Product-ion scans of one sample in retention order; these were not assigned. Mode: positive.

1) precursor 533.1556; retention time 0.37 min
- (182.0337 15)
- (191.0394 58)
- (200.0444 100)
- (209.0484 47)
- (272.0655 44)
- (279.0357 29)
- (281.0699 97)
- (362.0973 30)
- (399.0829 15)
- (441.0923 19)

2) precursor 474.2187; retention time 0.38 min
- (86.0971 30)
- (116.0362 4)
- (130.0512 4)
- (132.1017 100)
- (133.0615 12)
- (133.1058 9)
- (134.0444 14)
- (136.0615 10)
- (268.1024 5)
- (471.1956 6)

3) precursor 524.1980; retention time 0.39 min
- (119.0492 3)
- (123.0454 18)
- (136.0754 59)
- (137.0811 6)
- (147.0459 7)
- (165.0546 100)
- (166.0558 10)
- (182.0802 86)
- (183.0845 10)
- (365.1047 3)

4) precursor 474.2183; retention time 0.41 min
- (86.0965 39)
- (127.0371 5)
- (130.0469 4)
- (132.1015 100)
- (133.0614 10)
- (133.1043 13)
- (134.0465 12)
- (136.0613 4)
- (191.0392 8)
- (471.2005 6)

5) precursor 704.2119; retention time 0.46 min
- (145.0481 5)
- (163.0589 3)
- (185.0427 5)
- (203.0539 8)
- (272.0648 5)
- (281.0684 21)
- (282.0697 2)
- (362.0959 14)
- (365.1063 100)
- (366.1070 9)

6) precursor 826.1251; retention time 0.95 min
- (188.0701 23)
- (203.0516 10)
- (205.0945 15)
- (206.0992 3)
- (622.0293 100)
- (623.0377 15)
- (644.0089 8)
- (645.0205 2)

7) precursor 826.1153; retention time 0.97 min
- (188.0690 28)
- (189.0728 5)
- (203.0525 12)
- (205.0966 16)
- (206.0995 2)
- (622.0283 100)
- (623.0352 10)
- (624.0269 3)
- (644.0106 4)

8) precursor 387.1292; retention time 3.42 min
- (119.0483 12)
- (121.0322 12)
- (147.0432 37)
- (175.0389 70)
- (176.0439 6)
- (177.0468 6)
- (179.0716 6)
- (207.0648 100)
- (208.0674 8)
- (351.1025 5)

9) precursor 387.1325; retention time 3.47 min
- (147.0420 6)
- (175.0358 17)
- (193.0408 6)
- (207.0656 20)
- (213.0447 29)
- (231.0526 100)
- (232.0574 6)
- (249.0645 94)
- (250.0668 13)
- (387.1301 6)

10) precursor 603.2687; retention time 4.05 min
- (227.0594 6)
- (245.0694 25)
- (246.0729 2)
- (263.0796 63)
- (264.0841 6)
- (281.0891 5)
- (415.1638 100)
- (416.1672 21)
- (417.1687 4)
- (433.1745 6)

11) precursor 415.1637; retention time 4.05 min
- (171.0329 3)
- (189.0417 3)
- (209.0473 3)
- (227.0580 24)
- (245.0689 75)
- (246.0724 8)
- (263.0799 100)
- (264.0842 10)
- (281.0906 9)
- (415.1687 5)

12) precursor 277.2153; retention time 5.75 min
- (88.0771 6)
- (105.0706 7)
- (106.0887 8)
- (257.2665 17)
- (258.2686 5)
- (274.2732 22)
- (275.2787 100)

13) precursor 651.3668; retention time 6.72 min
- (335.2197 15)
- (337.1040 16)
- (337.1778 100)
- (337.2346 30)
- (338.1092 5)
- (338.1807 17)
- (338.2386 6)
- (339.2514 20)
- (340.2555 4)
- (373.2249 5)

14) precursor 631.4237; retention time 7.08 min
- (317.1786 15)
- (319.2245 5)
- (333.2031 8)
- (335.1893 88)
- (336.1920 19)
- (337.2332 11)
- (353.1994 100)
- (354.2025 19)
- (355.2066 4)
- (371.2099 6)

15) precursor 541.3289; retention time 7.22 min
- (104.1077 36)
- (146.9807 18)
- (184.0737 8)
- (339.2884 20)
- (485.2641 100)
- (486.2664 12)
- (504.3470 9)
- (512.2999 6)
- (539.3187 17)
- (541.3258 7)

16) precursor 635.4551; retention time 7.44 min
- (319.1941 13)
- (320.1990 4)
- (335.1258 6)
- (337.1039 4)
- (337.2054 100)
- (338.2089 20)
- (355.2160 36)
- (356.2200 6)
- (369.1888 5)
- (373.2268 12)

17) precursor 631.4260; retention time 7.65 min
- (231.0893 8)
- (319.2268 6)
- (335.1876 23)
- (337.1048 54)
- (353.1998 100)
- (354.1996 19)
- (355.2059 7)
- (371.2107 97)
- (372.2148 20)
- (631.4246 32)

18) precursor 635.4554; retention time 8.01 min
- (213.0801 7)
- (231.0903 21)
- (247.0838 6)
- (337.1044 14)
- (337.2050 27)
- (355.2157 100)
- (356.2215 21)
- (373.2258 64)
- (374.2309 14)
- (635.4543 25)

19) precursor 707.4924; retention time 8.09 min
- (291.2340 3)
- (377.2662 2)
- (707.4915 100)

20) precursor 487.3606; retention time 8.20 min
- (337.2068 7)
- (487.3584 100)

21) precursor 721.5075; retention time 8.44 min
- (184.0715 6)
- (719.4401 10)
- (721.5071 100)

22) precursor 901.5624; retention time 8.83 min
- (85.0291 11)
- (127.0386 14)
- (145.0495 77)
- (146.0521 7)
- (163.0604 68)
- (325.1131 34)
- (326.1128 6)
- (397.3832 100)
- (398.3860 29)
- (399.3904 7)

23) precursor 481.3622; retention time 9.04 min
- (479.3431 6)
- (481.3661 100)

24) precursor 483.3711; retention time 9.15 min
- (97.1033 6)
- (171.1019 6)
- (189.1119 8)
- (227.1235 8)
- (481.3674 100)
- (483.3766 20)

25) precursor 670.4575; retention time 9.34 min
- (184.0742 5)
- (573.4930 5)
- (575.5007 5)
- (667.4041 9)
- (670.4534 100)

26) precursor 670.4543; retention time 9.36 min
- (170.1194 4)
- (184.0707 6)
- (575.5012 7)
- (667.4086 5)
- (670.4575 100)

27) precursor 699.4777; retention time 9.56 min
- (184.0723 6)
- (573.4861 4)
- (574.4991 3)
- (575.5036 11)
- (576.5090 5)
- (577.5082 3)
- (699.4760 100)

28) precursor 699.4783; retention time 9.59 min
- (184.0739 13)
- (355.3002 9)
- (384.3276 79)
- (385.3302 17)
- (401.3554 44)
- (575.5087 22)
- (576.5026 9)
- (665.6014 28)
- (666.5873 10)
- (699.4766 100)

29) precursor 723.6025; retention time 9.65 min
- (124.9982 5)
- (148.9965 7)
- (184.0724 95)
- (185.0765 10)
- (597.4843 7)
- (598.4864 7)
- (599.4291 6)
- (600.4304 6)
- (723.6002 100)

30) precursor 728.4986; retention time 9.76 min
- (184.0731 31)
- (263.2332 4)
- (337.2808 2)
- (341.3015 2)
- (599.4470 2)
- (603.5350 21)
- (604.5379 9)
- (725.5119 3)
- (726.5061 4)
- (728.4969 100)

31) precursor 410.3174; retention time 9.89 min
- (150.0665 13)
- (151.0751 100)
- (152.0791 11)
- (165.0920 6)
- (189.0895 21)
- (191.1063 26)
- (203.1079 11)
- (206.1308 8)
- (217.1221 6)
- (410.3137 5)

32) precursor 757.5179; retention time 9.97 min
- (184.0727 6)
- (261.2222 2)
- (575.5063 3)
- (576.5059 2)
- (590.4518 3)
- (601.5250 3)
- (621.4197 2)
- (631.5632 3)
- (755.4498 7)
- (757.5166 100)

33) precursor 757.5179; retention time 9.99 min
- (184.0707 12)
- (575.5276 5)
- (591.4647 3)
- (601.5108 7)
- (617.5160 6)
- (629.5367 3)
- (631.5663 5)
- (755.4699 9)
- (757.5179 100)

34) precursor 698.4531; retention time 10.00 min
- (184.0726 62)
- (227.1258 3)
- (313.2745 2)
- (417.2385 2)
- (573.4873 4)
- (575.5064 14)
- (576.5165 8)
- (675.4498 7)
- (675.9496 5)
- (698.4514 100)

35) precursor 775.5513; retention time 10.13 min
- (117.0918 23)
- (157.1049 9)
- (175.1339 18)
- (184.0735 100)
- (389.2552 10)
- (447.2910 16)
- (505.3358 15)
- (563.3731 11)
- (679.4603 15)
- (737.4944 13)

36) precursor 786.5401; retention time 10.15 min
- (184.0725 6)
- (389.2478 2)
- (617.4730 4)
- (620.5004 2)
- (621.4011 2)
- (664.6230 4)
- (665.6141 2)
- (786.5380 100)

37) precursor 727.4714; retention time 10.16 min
- (148.9994 4)
- (184.0729 14)
- (577.5169 3)
- (599.5021 6)
- (601.5217 4)
- (603.5388 17)
- (604.5448 8)
- (704.9722 4)
- (725.5103 5)
- (727.4708 100)

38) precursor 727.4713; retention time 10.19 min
- (148.9973 8)
- (184.0730 16)
- (599.5032 12)
- (600.5009 5)
- (601.5195 5)
- (603.5362 31)
- (604.5365 10)
- (704.4750 5)
- (725.5031 5)
- (727.4718 100)

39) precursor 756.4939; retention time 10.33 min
- (184.0719 4)
- (229.1428 2)
- (417.2451 2)
- (591.3668 3)
- (631.5684 3)
- (733.4995 3)
- (733.9948 3)
- (756.4924 100)

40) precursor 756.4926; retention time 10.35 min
- (184.0760 4)
- (627.5225 3)
- (629.5515 4)
- (631.5687 6)
- (733.4891 4)
- (753.5380 3)
- (756.4924 100)

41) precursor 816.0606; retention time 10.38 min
- (184.0727 13)
- (185.0791 2)
- (261.2200 2)
- (278.2469 2)
- (631.5636 3)
- (634.5800 4)
- (652.5855 5)
- (813.5115 4)
- (814.5528 12)
- (816.0616 100)

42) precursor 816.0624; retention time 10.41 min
- (184.0735 24)
- (186.1222 2)
- (563.3725 3)
- (631.5646 2)
- (634.5795 12)
- (635.5822 6)
- (652.5856 5)
- (813.4988 3)
- (814.5475 11)
- (816.0621 100)

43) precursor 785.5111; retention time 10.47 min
- (184.0742 4)
- (200.1236 3)
- (417.2431 2)
- (475.2858 2)
- (591.3760 2)
- (603.5439 2)
- (657.5891 2)
- (658.5848 3)
- (763.0139 4)
- (785.5149 100)

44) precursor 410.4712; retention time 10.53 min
- (83.0870 2)
- (186.2206 3)
- (410.4728 100)

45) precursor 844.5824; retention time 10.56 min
- (117.0930 1)
- (157.1035 1)
- (175.1371 1)
- (186.1217 2)
- (331.2135 1)
- (447.2931 1)
- (505.3336 2)
- (506.3331 1)
- (679.4503 1)
- (844.5818 100)

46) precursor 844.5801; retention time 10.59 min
- (117.0923 2)
- (157.1042 2)
- (184.0773 1)
- (389.2579 2)
- (505.3404 2)
- (506.3425 2)
- (795.5358 2)
- (844.5806 100)

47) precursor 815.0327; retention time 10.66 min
- (200.1207 2)
- (535.2423 3)
- (535.2894 8)
- (536.2867 5)
- (591.3743 2)
- (639.4973 3)
- (649.4120 3)
- (792.0366 2)
- (811.5021 4)
- (815.0350 100)

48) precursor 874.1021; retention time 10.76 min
- (408.1884 2)
- (505.3377 5)
- (575.5090 5)
- (576.5204 2)
- (621.4249 2)
- (796.5515 2)
- (812.6122 2)
- (853.5815 2)
- (872.5934 10)
- (874.1038 100)

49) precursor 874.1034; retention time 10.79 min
- (157.1073 2)
- (186.1220 2)
- (244.1667 1)
- (447.2868 2)
- (563.3723 1)
- (575.5096 3)
- (621.4309 1)
- (679.4567 1)
- (872.5936 6)
- (874.1060 100)

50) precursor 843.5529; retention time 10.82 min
- (337.2735 3)
- (417.2451 4)
- (475.2802 2)
- (533.3293 2)
- (591.3730 3)
- (599.5053 6)
- (600.5124 2)
- (820.5602 2)
- (821.0382 2)
- (843.5539 100)

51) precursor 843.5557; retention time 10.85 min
- (200.1205 3)
- (337.2702 3)
- (338.2772 3)
- (599.5049 7)
- (600.5137 4)
- (649.4197 3)
- (765.5010 2)
- (821.0529 3)
- (841.0781 2)
- (843.5550 100)

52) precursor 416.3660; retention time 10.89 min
- (122.0731 2)
- (123.0799 3)
- (150.0682 28)
- (151.0750 100)
- (152.0795 15)
- (163.0740 3)
- (177.0900 5)
- (191.1069 22)
- (205.1223 2)
- (416.3644 25)

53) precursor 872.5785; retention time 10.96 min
- (87.0465 2)
- (200.1232 2)
- (417.2516 2)
- (475.2849 3)
- (591.3734 2)
- (649.4150 1)
- (707.4487 2)
- (766.5019 2)
- (823.5397 2)
- (872.5750 100)

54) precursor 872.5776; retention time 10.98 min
- (87.0467 3)
- (313.2747 2)
- (475.2919 2)
- (533.3314 3)
- (591.3727 3)
- (649.4108 3)
- (765.5009 3)
- (850.0732 2)
- (870.5927 2)
- (872.5754 100)

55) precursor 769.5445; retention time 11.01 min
- (262.2526 100)
- (263.2559 25)
- (280.2624 15)
- (313.2739 16)
- (337.2741 11)
- (572.5408 45)
- (573.5446 14)
- (590.5512 31)
- (591.5552 15)
- (752.6031 18)

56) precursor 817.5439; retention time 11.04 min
- (262.2536 19)
- (572.5397 10)
- (590.5558 8)
- (591.5440 8)
- (814.5299 25)
- (815.0376 36)
- (815.4488 7)
- (815.5356 19)
- (816.0413 9)
- (817.5441 100)

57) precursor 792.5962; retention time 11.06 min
- (262.2544 1)
- (792.5964 100)

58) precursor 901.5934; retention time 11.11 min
- (87.0448 2)
- (175.1332 2)
- (200.1199 2)
- (203.1258 2)
- (417.2403 2)
- (475.2903 2)
- (591.3737 2)
- (765.4882 3)
- (899.1042 3)
- (901.5984 100)

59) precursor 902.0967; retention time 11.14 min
- (200.1234 3)
- (533.3269 3)
- (591.3705 2)
- (649.4067 2)
- (650.4354 1)
- (765.4861 2)
- (823.5406 2)
- (899.1140 2)
- (899.6154 4)
- (902.0980 100)

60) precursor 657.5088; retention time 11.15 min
- (656.5630 5)
- (657.4301 8)
- (657.5079 100)

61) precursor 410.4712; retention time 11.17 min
- (410.4363 52)
- (410.4702 100)

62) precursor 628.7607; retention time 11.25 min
- (175.1341 3)
- (375.2500 3)
- (447.2932 3)
- (625.3775 3)
- (628.7616 100)

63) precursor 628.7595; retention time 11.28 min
- (115.9640 3)
- (380.2437 3)
- (438.2827 4)
- (440.2163 3)
- (447.2947 4)
- (563.3748 3)
- (625.3113 4)
- (625.3851 3)
- (628.7592 100)

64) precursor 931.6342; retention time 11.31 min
- (200.1190 4)
- (475.2855 2)
- (591.3721 2)
- (707.4644 4)
- (762.4992 2)
- (765.4963 3)
- (823.5227 2)
- (881.5768 2)
- (928.6419 2)
- (931.6284 100)

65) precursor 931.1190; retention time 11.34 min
- (87.0430 2)
- (417.2379 2)
- (649.4109 2)
- (707.4526 2)
- (708.4605 2)
- (765.4962 2)
- (823.5465 2)
- (928.1400 2)
- (928.6353 2)
- (931.1217 100)

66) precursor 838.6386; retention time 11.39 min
- (835.6091 6)
- (838.6374 100)

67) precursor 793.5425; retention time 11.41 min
- (339.2822 2)
- (483.2973 2)
- (511.2893 6)
- (512.2893 2)
- (537.3013 8)
- (538.3071 2)
- (617.5107 4)
- (618.5178 1)
- (793.5438 100)

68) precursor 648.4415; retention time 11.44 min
- (337.1039 3)
- (648.4426 100)

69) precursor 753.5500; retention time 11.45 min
- (148.9956 7)
- (587.4663 5)
- (603.5411 5)
- (625.5190 4)
- (626.5195 4)
- (751.5162 9)
- (753.5500 100)

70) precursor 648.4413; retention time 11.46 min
- (380.2476 2)
- (409.2733 2)
- (447.2975 4)
- (505.3329 2)
- (622.4207 2)
- (648.4438 100)

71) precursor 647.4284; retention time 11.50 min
- (337.1035 9)
- (409.2622 7)
- (438.7926 6)
- (496.3272 8)
- (563.3844 9)
- (621.4197 6)
- (632.4188 8)
- (632.7527 11)
- (647.4215 100)

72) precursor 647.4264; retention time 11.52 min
- (323.1862 7)
- (337.1062 7)
- (389.2532 9)
- (447.2850 7)
- (632.4191 8)
- (647.4245 100)

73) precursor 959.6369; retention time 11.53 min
- (157.1219 2)
- (621.4254 3)
- (765.4957 3)
- (957.1401 3)
- (957.6666 3)
- (959.6375 100)

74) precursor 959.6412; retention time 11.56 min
- (417.2462 3)
- (533.3288 3)
- (591.3829 2)
- (957.1531 3)
- (957.6705 4)
- (959.6381 100)

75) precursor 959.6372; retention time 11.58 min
- (99.0799 3)
- (117.0935 3)
- (673.4265 4)
- (674.4404 4)
- (707.4586 2)
- (765.5050 3)
- (959.6393 100)

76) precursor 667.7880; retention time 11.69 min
- (651.7762 3)
- (665.5377 3)
- (667.7842 100)

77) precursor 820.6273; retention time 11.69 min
- (819.5867 3)
- (820.4796 3)
- (820.6272 100)

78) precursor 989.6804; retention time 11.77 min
- (99.0816 4)
- (987.1985 4)
- (989.6739 100)

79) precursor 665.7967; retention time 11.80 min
- (409.2655 50)
- (447.2962 57)
- (467.3065 63)
- (495.2671 100)
- (496.2738 47)
- (525.3572 38)
- (651.4360 38)
- (663.4612 83)

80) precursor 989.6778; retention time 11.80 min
- (533.3321 4)
- (989.6776 100)

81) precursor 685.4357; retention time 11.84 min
- (685.4357 100)

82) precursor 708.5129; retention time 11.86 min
- (439.2018 11)
- (495.2658 58)
- (496.2712 18)
- (551.3281 90)
- (552.3311 37)
- (607.3912 100)
- (608.3927 42)
- (663.4531 88)
- (664.4564 45)
- (665.4567 10)

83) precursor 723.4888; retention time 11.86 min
- (495.2664 8)
- (551.3276 9)
- (552.3303 4)
- (607.3892 10)
- (608.3919 5)
- (663.4546 10)
- (664.4584 4)
- (685.4359 100)
- (686.4409 31)
- (687.4447 4)

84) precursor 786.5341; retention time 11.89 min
- (123.0922 17)
- (124.0873 100)
- (125.0833 59)
- (495.2647 7)
- (551.3292 16)
- (607.3867 11)
- (608.3931 6)
- (663.4588 6)
- (783.8715 11)

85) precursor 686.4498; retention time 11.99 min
- (117.0839 2)
- (365.2219 2)
- (615.4941 8)
- (616.4931 3)
- (670.7855 3)
- (671.1147 7)
- (683.4360 2)
- (686.4498 100)

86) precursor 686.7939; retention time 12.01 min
- (496.8340 2)
- (505.3310 2)
- (525.3546 2)
- (615.4942 8)
- (616.4980 11)
- (617.4969 2)
- (670.7681 2)
- (671.4527 2)
- (683.5229 2)
- (686.7986 100)

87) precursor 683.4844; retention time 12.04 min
- (215.1455 4)
- (380.2471 4)
- (394.2478 3)
- (409.2705 6)
- (438.2889 5)
- (615.4971 100)
- (616.4973 46)
- (617.5001 8)
- (671.1173 6)
- (681.4106 7)

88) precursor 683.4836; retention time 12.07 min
- (438.2933 14)
- (447.2944 17)
- (496.3343 11)
- (615.4954 100)
- (616.5001 41)

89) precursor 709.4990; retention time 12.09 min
- (90.9790 4)
- (607.3932 3)
- (641.5125 100)
- (642.5142 40)
- (643.5206 9)
- (686.8033 3)
- (687.1407 5)
- (687.4640 3)
- (706.4669 3)
- (706.8065 4)

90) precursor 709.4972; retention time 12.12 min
- (641.5131 100)
- (642.5135 53)
- (643.5151 9)
- (686.8093 11)
- (687.1419 7)
- (687.4624 6)
- (705.8000 5)
- (706.1308 10)
- (706.4716 8)
- (706.7993 5)

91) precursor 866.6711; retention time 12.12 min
- (641.5091 4)
- (866.6684 100)

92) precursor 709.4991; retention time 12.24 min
- (641.5126 36)
- (642.5157 17)
- (687.1423 8)
- (705.4613 7)
- (705.7988 60)
- (706.1377 100)
- (706.4734 66)
- (706.8117 29)
- (707.1470 19)
- (707.4814 13)

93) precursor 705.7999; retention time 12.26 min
- (417.2469 5)
- (591.3754 6)
- (641.5150 11)
- (690.4570 8)
- (705.8001 100)

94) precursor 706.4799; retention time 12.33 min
- (409.2745 3)
- (641.4970 5)
- (690.7961 4)
- (706.4847 100)

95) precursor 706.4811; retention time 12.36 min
- (467.3056 2)
- (510.3281 2)
- (704.4361 2)
- (706.4833 100)

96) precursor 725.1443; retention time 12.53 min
- (148.9975 37)
- (575.5131 10)
- (576.5150 9)
- (597.4833 22)
- (685.4402 14)
- (686.4346 9)
- (706.1613 10)
- (721.4745 7)
- (723.4984 24)
- (725.1458 100)

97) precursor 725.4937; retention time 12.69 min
- (132.9878 5)
- (148.9986 15)
- (298.3080 5)
- (575.5030 6)
- (597.4866 21)
- (685.4284 13)
- (723.4980 14)
- (725.4946 100)

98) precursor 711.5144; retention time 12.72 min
- (90.9768 4)
- (327.2251 4)
- (643.5273 100)
- (644.4631 4)
- (644.5298 44)
- (645.5384 12)

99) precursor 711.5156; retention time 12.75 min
- (327.2286 3)
- (643.4013 2)
- (643.5269 100)
- (644.5297 43)
- (645.5344 13)

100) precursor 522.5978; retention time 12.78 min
- (521.3314 3)
- (522.5184 6)
- (522.5966 100)

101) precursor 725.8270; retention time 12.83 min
- (148.9963 11)
- (438.2845 3)
- (443.2599 3)
- (597.4929 6)
- (686.4429 4)
- (723.5044 9)
- (725.8310 100)

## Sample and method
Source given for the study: food metagenome
Instrument: maXis
Preparation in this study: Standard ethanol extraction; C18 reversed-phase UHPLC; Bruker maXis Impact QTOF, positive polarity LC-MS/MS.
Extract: ethanol
Method: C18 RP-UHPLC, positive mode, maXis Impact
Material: brown rice
Title: GFOP - Food - Plate11 grain nut
